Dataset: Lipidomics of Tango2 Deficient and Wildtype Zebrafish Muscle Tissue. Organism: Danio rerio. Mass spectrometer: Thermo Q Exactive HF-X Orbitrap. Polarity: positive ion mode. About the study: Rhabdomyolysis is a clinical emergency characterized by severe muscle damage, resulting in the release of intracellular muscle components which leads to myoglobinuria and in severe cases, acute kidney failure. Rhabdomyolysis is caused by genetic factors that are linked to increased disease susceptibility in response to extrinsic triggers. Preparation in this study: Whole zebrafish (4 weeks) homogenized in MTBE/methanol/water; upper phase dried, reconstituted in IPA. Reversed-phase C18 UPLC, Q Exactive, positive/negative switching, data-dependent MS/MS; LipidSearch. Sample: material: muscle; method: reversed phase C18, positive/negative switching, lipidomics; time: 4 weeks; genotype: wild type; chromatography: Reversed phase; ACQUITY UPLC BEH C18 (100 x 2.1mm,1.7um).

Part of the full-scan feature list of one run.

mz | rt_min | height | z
806.608 | 11.79 | 9.1e6 | -
594.582 | 11.79 | 7.8e6 | 1
807.609 | 11.79 | 7.6e6 | -
593.551 | 11.79 | 5.7e6 | -
906.722 | 11.79 | 5.1e6 | 1
882.644 | 11.79 | 3.3e6 | -
703.576 | 11.79 | 2.8e6 | -
742.620 | 11.79 | 2.6e6 | -
682.634 | 11.81 | 2.6e7 | 1
664.624 | 11.81 | 1.9e7 | 1
844.689 | 11.81 | 1.4e7 | -
641.551 | 11.81 | 1.2e7 | 1
711.555 | 11.81 | 1.1e7 | 1
810.683 | 11.81 | 9.6e6 | -
630.555 | 11.81 | 8.5e6 | -
828.612 | 11.81 | 8.5e6 | 1
685.538 | 11.81 | 8.1e6 | -
857.644 | 11.81 | 8.0e6 | -
942.694 | 11.81 | 7.0e6 | 1
851.706 | 11.81 | 4.3e6 | -
646.612 | 11.81 | 2.9e6 | -
663.555 | 11.84 | 4.4e7 | 1
944.710 | 11.84 | 3.3e7 | 1
822.599 | 11.84 | 9.6e6 | 1
333.279 | 11.84 | 9.5e6 | -
641.587 | 11.84 | 5.2e6 | -
770.605 | 11.84 | 5.1e6 | -
681.582 | 11.84 | 4.9e6 | -
625.518 | 11.84 | 4.1e6 | -
687.594 | 11.84 | 3.8e6 | -
250.053 | 11.84 | 2.5e6 | -
796.619 | 11.86 | 5.6e7 | 1
800.657 | 11.86 | 4.7e7 | 1
657.582 | 11.86 | 4.3e7 | 1
407.316 | 11.86 | 2.2e7 | 1
562.556 | 11.86 | 2.1e7 | 1
820.584 | 11.86 | 1.8e7 | 1
780.646 | 11.86 | 1.7e7 | 1
1548.275 | 11.86 | 1.4e7 | 1
830.659 | 11.86 | 1.0e7 | -
